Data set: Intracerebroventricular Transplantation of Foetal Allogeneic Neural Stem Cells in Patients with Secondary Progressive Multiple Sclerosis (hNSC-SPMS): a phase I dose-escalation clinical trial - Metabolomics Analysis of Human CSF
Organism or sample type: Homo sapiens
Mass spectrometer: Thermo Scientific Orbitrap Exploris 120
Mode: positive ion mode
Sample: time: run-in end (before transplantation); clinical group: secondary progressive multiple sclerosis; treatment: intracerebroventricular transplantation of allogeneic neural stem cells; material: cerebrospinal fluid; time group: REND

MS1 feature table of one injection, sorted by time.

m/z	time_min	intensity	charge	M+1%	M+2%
391.333	2.08	6.9e4	-	-	-
300.061	2.08	5.9e4	-	-	-
163.991	2.08	4.4e4	-	-	-
206.014	2.08	3.7e4	-	-	-
391.284	2.08	3.3e5	-	-	-
413.266	2.08	3.0e5	1	27	-
158.964	2.08	2.9e5	-	-	-
199.169	2.08	1.1e5	-	-	-
610.185	2.08	6.9e4	1	61	-
924.271	2.08	6.5e4	-	-	-
536.166	2.08	6.1e4	-	-	-
355.278	2.08	5.5e4	-	-	-
285.206	2.08	4.1e4	-	-	-
546.098	2.08	3.8e4	-	-	-
406.338	2.09	2.6e5	-	-	-
161.081	2.09	2.1e5	-	-	-
80.050	2.09	1.3e5	-	-	-
214.253	2.09	6.5e4	-	-	-
149.023	2.09	6.0e4	-	-	-
291.157	2.09	4.4e4	-	-	-
805.265	2.09	4.4e4	-	-	-
460.961	2.09	4.2e4	-	-	-
544.100	2.09	1.5e5	-	-	-
205.017	2.09	8.2e4	-	-	-
300.290	2.09	7.1e4	-	-	-
385.183	2.09	5.7e4	-	-	-
151.112	2.09	5.2e4	-	-	-
155.143	2.09	4.8e4	-	-	-
343.787	2.09	4.5e4	-	-	-
136.022	2.10	1.9e5	-	-	-
265.177	2.10	4.7e4	-	-	-
261.110	2.10	6.7e5	-	-	-
560.132	2.10	1.6e5	-	-	-
270.316	2.10	1.4e5	-	-	-
241.216	2.10	4.8e4	-	-	-
163.075	2.10	4.0e4	-	-	-
328.321	2.11	6.6e5	1	19	-
633.151	2.11	4.9e5	1	56	-
688.162	2.11	2.3e5	1	60	-
398.341	2.11	2.2e5	2	58	-
797.162	2.11	2.1e5	1	70	53
407.346	2.11	1.9e5	1	18	-
397.834	2.11	1.2e5	-	-	-
393.832	2.11	7.1e4	-	-	-
925.271	2.11	5.4e4	-	-	-
562.129	2.11	4.5e4	-	-	-
691.159	2.11	4.2e4	-	-	-
381.189	2.11	3.8e4	-	-	-
374.327	2.11	8.5e4	-	-	-
343.286	2.11	8.4e4	-	-	-
371.317	2.11	7.7e4	-	-	-
167.107	2.11	1.1e5	-	-	-
191.164	2.12	7.7e4	-	-	-
139.112	2.12	5.4e4	-	-	-
395.204	2.12	5.3e4	-	-	-
808.583	2.12	6.8e5	1	49	-
498.901	2.12	5.6e5	1	10	-
80.948	2.12	5.2e5	-	-	-
218.920	2.12	4.0e5	-	-	-
833.651	2.12	3.3e5	1	56	-
372.882	2.12	3.3e5	-	-	-
810.600	2.12	3.2e5	1	61	-
352.898	2.12	3.0e5	-	-	-
566.889	2.12	2.9e5	-	-	-
440.869	2.12	2.7e5	-	-	-
180.990	2.12	2.6e5	-	-	-
420.885	2.12	2.6e5	-	-	-
835.667	2.12	2.4e5	1	55	-
758.570	2.12	2.4e5	-	-	-
834.599	2.12	2.3e5	1	55	-
249.058	2.12	2.2e5	-	-	-
297.082	2.12	2.0e5	-	-	-
780.552	2.12	2.0e5	1	54	-
82.945	2.12	1.8e5	-	-	-
807.636	2.12	1.6e5	1	44	23
406.953	2.12	1.5e5	-	-	-
488.873	2.12	1.5e5	-	-	-
181.988	2.12	1.4e5	-	-	-
876.571	2.12	1.4e5	-	-	-
265.090	2.12	1.3e5	-	-	-
284.910	2.12	1.3e5	-	-	-
782.570	2.12	1.3e5	1	52	-
474.940	2.12	1.3e5	-	-	-
186.981	2.12	1.2e5	-	-	-
384.963	2.12	1.2e5	-	-	-
377.023	2.12	1.2e5	-	-	-
634.876	2.12	1.2e5	-	-	-
540.890	2.12	1.2e5	-	-	-
465.127	2.12	1.2e5	-	-	-
139.963	2.12	1.1e5	-	-	-
768.589	2.12	1.1e5	-	-	-
818.604	2.12	1.0e5	-	-	-
208.032	2.12	1.0e5	-	-	-
354.895	2.12	1.0e5	-	-	-
508.857	2.12	9.8e4	-	-	-
746.607	2.12	9.7e4	1	57	-
183.986	2.12	8.8e4	-	-	-
702.864	2.12	8.7e4	-	-	-
878.586	2.12	8.6e4	-	-	-
392.288	2.12	8.5e4	-	-	-
422.882	2.12	8.4e4	-	-	-
306.895	2.12	8.4e4	-	-	-
209.946	2.12	8.2e4	-	-	-
429.089	2.12	7.0e4	-	-	-
490.869	2.12	6.6e4	-	-	-
542.928	2.12	6.4e4	-	-	-
725.557	2.12	5.9e4	-	-	-
787.669	2.12	5.9e4	-	-	-
174.029	2.12	5.8e4	-	-	-
201.991	2.12	5.8e4	-	-	-
624.848	2.12	5.5e4	-	-	-
425.966	2.12	5.3e4	-	-	-
162.907	2.12	5.3e4	-	-	-
576.845	2.12	5.1e4	-	-	-
482.858	2.12	4.7e4	-	-	-
168.919	2.12	4.4e4	-	-	-
744.194	2.12	4.1e4	-	-	-
796.584	2.12	4.0e4	-	-	-
263.056	2.13	7.1e5	1	4	10
811.669	2.13	5.0e5	-	-	-
788.618	2.13	4.6e5	1	54	12
813.685	2.13	4.3e5	1	46	14
812.618	2.13	2.9e5	1	55	-
286.310	2.13	1.7e5	-	-	-
138.995	2.13	1.4e5	-	-	-
796.622	2.13	1.4e5	1	50	-
799.669	2.13	1.3e5	-	-	-
472.902	2.13	1.1e5	-	-	-
281.106	2.13	9.4e4	-	-	-
325.199	2.13	9.3e4	-	-	-
208.040	2.13	9.1e4	-	-	-
226.043	2.13	8.5e4	-	-	-
759.638	2.13	8.3e4	-	-	-
608.877	2.13	8.2e4	-	-	-
774.601	2.13	8.1e4	1	57	-
411.272	2.13	7.7e4	-	-	-
744.591	2.13	6.8e4	-	-	-
556.860	2.13	6.8e4	-	-	-
770.607	2.13	6.1e4	-	-	-
821.651	2.13	5.4e4	-	-	-
249.146	2.13	5.4e4	-	-	-
772.622	2.13	4.7e4	1	49	-
770.852	2.13	4.5e4	-	-	-
794.605	2.13	4.1e4	-	-	-
447.311	2.13	1.5e5	-	-	-
760.586	2.13	1.2e5	1	55	-
151.123	2.13	1.1e5	-	-	-
784.586	2.13	6.3e4	1	47	-
267.196	2.13	4.9e4	-	-	-
375.212	2.14	6.2e5	-	-	-
113.071	2.14	4.8e5	-	-	-
124.087	2.14	3.7e5	-	-	-
83.060	2.14	3.5e5	-	-	-
151.112	2.14	2.9e5	-	-	-
443.199	2.14	2.0e5	-	-	-
109.065	2.14	1.9e5	-	-	-
511.187	2.14	1.1e5	-	-	-
429.068	2.14	8.3e4	-	-	-
90.008	2.14	7.0e4	-	-	-
199.180	2.14	6.9e4	-	-	-
932.227	2.14	4.4e4	-	-	-
301.075	2.14	7.1e5	-	-	-
409.256	2.14	6.5e5	-	-	-
693.117	2.14	4.0e5	1	54	44
241.074	2.14	2.3e5	-	-	-
209.154	2.14	2.0e5	-	-	-
99.014	2.14	1.1e5	-	-	-
930.227	2.14	8.8e4	-	-	-
277.179	2.14	6.6e4	-	-	-
305.172	2.14	5.2e4	-	-	-
94.045	2.14	4.2e4	-	-	-
415.212	2.15	3.8e5	-	-	-
304.300	2.15	2.9e5	1	24	-
103.956	2.15	1.3e5	-	-	-
215.164	2.15	1.3e5	-	-	-
197.154	2.15	7.9e4	-	-	-
258.279	2.15	7.1e4	-	-	-
98.014	2.15	6.9e4	-	-	-
335.219	2.15	5.2e4	-	-	-
321.086	2.15	5.0e5	-	-	-
688.162	2.15	3.9e5	1	56	40
192.138	2.15	2.7e5	-	-	-
925.271	2.15	7.8e4	1	72	-
90.008	2.15	7.2e4	-	-	-
383.259	2.15	4.5e4	-	-	-
343.266	2.15	4.5e4	-	-	-
611.185	2.15	4.5e4	-	-	-
645.187	2.16	2.0e5	1	50	39
406.338	2.16	1.9e5	-	-	-
398.341	2.16	1.8e5	-	-	-
393.330	2.16	7.7e4	2	67	-
931.228	2.16	7.2e4	-	-	-
263.162	2.16	6.3e4	-	-	-
359.029	2.16	6.0e4	-	-	-
181.122	2.16	5.5e4	-	-	-
423.235	2.16	4.5e4	-	-	-
400.338	2.16	4.3e4	-	-	-
333.204	2.16	3.9e4	-	-	-
485.113	2.16	2.5e5	1	34	-
211.131	2.16	9.8e4	-	-	-
